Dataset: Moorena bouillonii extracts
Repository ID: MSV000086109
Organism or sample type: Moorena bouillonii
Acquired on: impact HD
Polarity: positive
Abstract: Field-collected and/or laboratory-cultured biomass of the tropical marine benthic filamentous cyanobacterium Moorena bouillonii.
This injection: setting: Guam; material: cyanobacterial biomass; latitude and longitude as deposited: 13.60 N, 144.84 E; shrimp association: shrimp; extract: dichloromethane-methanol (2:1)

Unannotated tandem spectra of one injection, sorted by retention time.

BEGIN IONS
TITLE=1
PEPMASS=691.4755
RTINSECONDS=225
691.4775 100
689.4515 2
689.4048 3
688.3973 1
509.3757 2
311.2467 4
273.1572 4
255.1456 4
153.1080 1
117.0422 1
END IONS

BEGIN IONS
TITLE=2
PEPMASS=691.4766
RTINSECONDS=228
691.4762 100
689.3849 4
688.4229 2
688.3225 2
510.3835 3
509.3788 3
311.2469 5
273.1577 8
255.1440 4
217.1261 3
153.1052 3
END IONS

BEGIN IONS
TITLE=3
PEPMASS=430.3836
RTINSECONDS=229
430.3838 10
313.2920 3
312.2877 24
311.2838 100
END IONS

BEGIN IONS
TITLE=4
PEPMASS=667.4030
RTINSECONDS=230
667.4041 100
665.3987 7
665.2734 7
653.2901 9
652.2865 21
651.2791 43
619.2652 7
609.2510 7
593.2639 6
592.2608 16
591.2585 47
577.2045 8
550.2246 8
549.2168 18
496.2891 10
495.2892 9
477.1797 6
413.1751 9
END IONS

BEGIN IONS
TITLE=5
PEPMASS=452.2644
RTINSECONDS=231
452.2614 8
434.2503 3
422.2369 6
420.2355 10
416.2873 6
400.2756 9
399.2815 7
398.2752 44
387.2599 4
386.2569 31
385.2634 25
384.2583 100
370.2451 6
348.2823 18
120.0739 17
105.0423 3
102.0639 8
88.0447 7
END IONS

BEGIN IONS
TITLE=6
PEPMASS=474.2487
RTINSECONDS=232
472.2977 5
472.2559 5
471.2860 5
440.2680 22
439.2733 17
438.2702 100
403.2965 8
402.2914 47
311.2878 6
267.0853 5
244.1212 6
229.0863 5
162.0045 6
133.0402 6
123.0931 6
117.0433 11
105.0427 5
103.0269 6
END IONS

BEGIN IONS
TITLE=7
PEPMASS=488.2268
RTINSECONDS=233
454.2454 5
453.2525 4
452.2480 15
416.2698 3
408.2142 1
406.2224 3
373.2439 4
372.2402 29
371.2459 25
370.2429 100
335.2658 2
334.2629 12
END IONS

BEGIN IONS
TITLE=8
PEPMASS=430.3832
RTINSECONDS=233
430.3828 10
398.2430 1
313.2896 2
312.2873 21
311.2836 100
105.0412 2
END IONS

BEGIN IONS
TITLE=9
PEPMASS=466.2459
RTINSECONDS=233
436.2186 6
434.2210 9
408.2161 13
407.2228 5
406.2194 16
400.2378 15
399.2436 13
398.2405 45
373.2416 5
372.2402 28
371.2441 29
370.2428 100
362.2600 4
334.2636 12
162.0897 10
144.0777 3
105.0415 4
102.0633 4
END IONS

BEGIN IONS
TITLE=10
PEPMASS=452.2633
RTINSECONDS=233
452.2696 6
434.2630 6
422.2316 13
420.2324 11
416.2928 6
400.2779 9
399.2876 6
398.2734 26
387.2604 10
386.2561 25
385.2667 28
384.2568 100
372.2425 5
370.2437 17
348.2787 10
120.0742 28
105.0412 22
102.0617 13
END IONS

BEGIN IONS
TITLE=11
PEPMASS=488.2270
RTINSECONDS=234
454.2477 4
453.2516 5
452.2510 14
416.2710 3
408.2136 1
406.2224 3
373.2442 5
372.2408 28
371.2458 23
370.2427 100
335.2676 4
334.2640 12
117.0437 2
END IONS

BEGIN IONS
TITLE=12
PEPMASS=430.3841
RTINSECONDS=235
430.3829 10
313.2919 3
312.2861 21
311.2834 100
134.0712 2
105.0411 2
END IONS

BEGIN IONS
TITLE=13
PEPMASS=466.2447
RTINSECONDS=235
464.2816 7
463.2712 8
436.2131 8
430.2616 9
408.2205 15
406.2218 22
400.2383 12
399.2436 7
398.2391 40
391.2002 7
372.2399 35
371.2451 33
370.2430 100
334.2631 8
299.0495 8
295.1183 19
162.0916 8
102.0607 7
END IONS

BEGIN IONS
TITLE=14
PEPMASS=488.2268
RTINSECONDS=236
454.2466 5
453.2499 6
452.2501 15
416.2688 2
408.2174 1
406.2222 3
374.2443 1
373.2474 6
372.2403 32
371.2460 34
370.2418 100
335.2641 2
334.2639 10
135.0930 1
117.0417 2
113.0546 1
END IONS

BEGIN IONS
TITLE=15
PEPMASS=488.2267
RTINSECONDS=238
486.1121 3
485.2951 2
485.1181 4
454.2528 4
453.2502 5
452.2478 20
373.2446 3
372.2405 27
371.2453 31
370.2420 100
335.2682 3
334.2656 10
327.1272 2
267.1457 3
229.0883 2
219.0947 2
129.0433 3
117.0429 7
END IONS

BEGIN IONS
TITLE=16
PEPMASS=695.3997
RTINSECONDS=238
695.3990 100
693.4254 1
693.3770 1
693.2599 1
692.3494 1
521.3103 3
440.2301 2
439.2265 11
279.1447 5
265.1261 2
247.0709 1
171.0945 1
149.0350 1
117.0416 1
END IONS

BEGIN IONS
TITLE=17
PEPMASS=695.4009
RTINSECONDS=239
695.4006 100
693.3871 1
692.4092 1
692.3375 1
692.3000 1
665.2936 1
651.4014 1
522.3036 1
521.3046 2
441.2332 1
440.2305 4
439.2237 14
279.1448 4
265.1286 1
197.0695 1
175.0931 1
END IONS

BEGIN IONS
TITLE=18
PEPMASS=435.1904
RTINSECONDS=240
433.3443 41
433.2617 7
432.3381 95
336.2772 4
330.1461 22
329.1441 74
312.2842 4
311.2890 5
252.0962 8
251.0909 35
225.0736 16
191.0524 5
164.0886 5
134.0724 9
114.1008 9
105.0412 100
105.0043 20
100.0837 6
END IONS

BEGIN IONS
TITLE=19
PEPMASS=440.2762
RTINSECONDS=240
440.2743 100
253.1307 6
143.0596 6
131.0614 5
129.0451 10
106.0425 5
105.0412 24
103.0255 5
91.0243 6
END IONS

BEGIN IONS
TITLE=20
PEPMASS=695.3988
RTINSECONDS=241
695.3995 100
693.4163 2
693.3723 2
692.3525 1
665.2982 1
639.2722 1
522.3116 1
521.3097 2
441.2381 1
440.2261 4
439.2263 17
395.2273 1
335.2460 1
279.1433 3
265.1241 1
215.0697 1
175.0938 1
147.0932 1
END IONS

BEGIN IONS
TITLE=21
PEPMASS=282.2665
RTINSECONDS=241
282.2659 12
201.1856 12
200.1823 100
102.0615 5
88.0414 2
END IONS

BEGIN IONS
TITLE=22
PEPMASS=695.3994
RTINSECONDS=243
695.3999 100
693.4213 3
693.3400 2
666.3157 1
665.2987 3
623.2452 2
521.3054 4
440.2273 5
439.2254 14
280.1492 2
279.1399 4
253.1204 1
221.1121 1
175.0936 2
151.0884 1
145.0784 1
END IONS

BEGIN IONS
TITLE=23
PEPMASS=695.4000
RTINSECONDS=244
695.3999 100
693.4288 2
693.2521 1
692.3718 2
666.2911 2
665.3002 1
521.2971 2
441.2278 2
440.2263 3
439.2243 10
279.1437 3
253.1174 1
175.0922 2
145.0420 1
END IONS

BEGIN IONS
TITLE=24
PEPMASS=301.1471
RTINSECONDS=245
224.0988 13
223.0941 95
208.0688 17
195.0989 7
195.0618 9
194.0519 7
190.0584 7
185.1115 5
180.0724 7
165.0481 12
155.0606 5
146.0452 8
145.0406 100
129.0436 7
117.0431 57
115.0278 17
103.0256 20
91.0239 13
END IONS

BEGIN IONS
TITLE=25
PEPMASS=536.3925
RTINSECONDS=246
505.3694 11
504.3636 39
473.3411 9
472.3368 24
374.2580 5
357.2516 4
356.2493 13
295.1985 5
294.1939 33
196.1160 11
179.1030 9
179.0875 9
178.1024 100
162.0741 4
161.0736 34
160.0913 4
133.0765 8
122.0335 10
END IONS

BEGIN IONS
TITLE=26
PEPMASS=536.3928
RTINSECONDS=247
505.3666 9
504.3661 31
473.3395 9
472.3401 20
374.2617 7
357.2516 4
356.2483 8
295.1976 7
294.1933 32
196.1139 10
179.1041 17
178.1020 100
162.0757 4
161.1101 5
161.0743 27
160.0890 4
133.0762 5
122.0337 6
END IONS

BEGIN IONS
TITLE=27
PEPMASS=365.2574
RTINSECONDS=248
365.2584 100
363.3375 5
363.1674 7
284.2841 5
231.0972 6
217.0815 4
216.0733 6
205.0781 4
145.0770 4
145.0448 5
133.0385 9
131.0230 5
119.0595 4
117.0439 39
115.0286 7
81.0372 6
END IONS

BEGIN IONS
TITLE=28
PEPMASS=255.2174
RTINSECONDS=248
163.1296 38
149.1122 50
135.0918 85
121.0731 48
119.0576 32
116.0783 33
111.0511 45
109.0726 49
107.0571 71
102.0632 52
97.0723 58
97.0370 49
95.0548 100
93.0396 98
83.0541 51
83.0175 51
81.0380 42
79.0225 37
END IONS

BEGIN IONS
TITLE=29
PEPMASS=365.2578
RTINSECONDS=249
365.2566 100
363.1683 7
284.2809 4
231.1002 8
229.0859 4
205.0854 6
135.0939 4
131.0231 4
119.0594 9
118.0504 5
117.0436 29
END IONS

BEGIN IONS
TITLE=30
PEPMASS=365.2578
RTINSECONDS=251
365.2563 100
363.1649 4
348.1392 4
309.1470 3
284.2809 4
231.0969 4
229.0841 3
216.0756 4
203.0638 3
133.0752 4
133.0386 4
131.0243 11
119.0601 6
117.0437 22
83.0531 4
END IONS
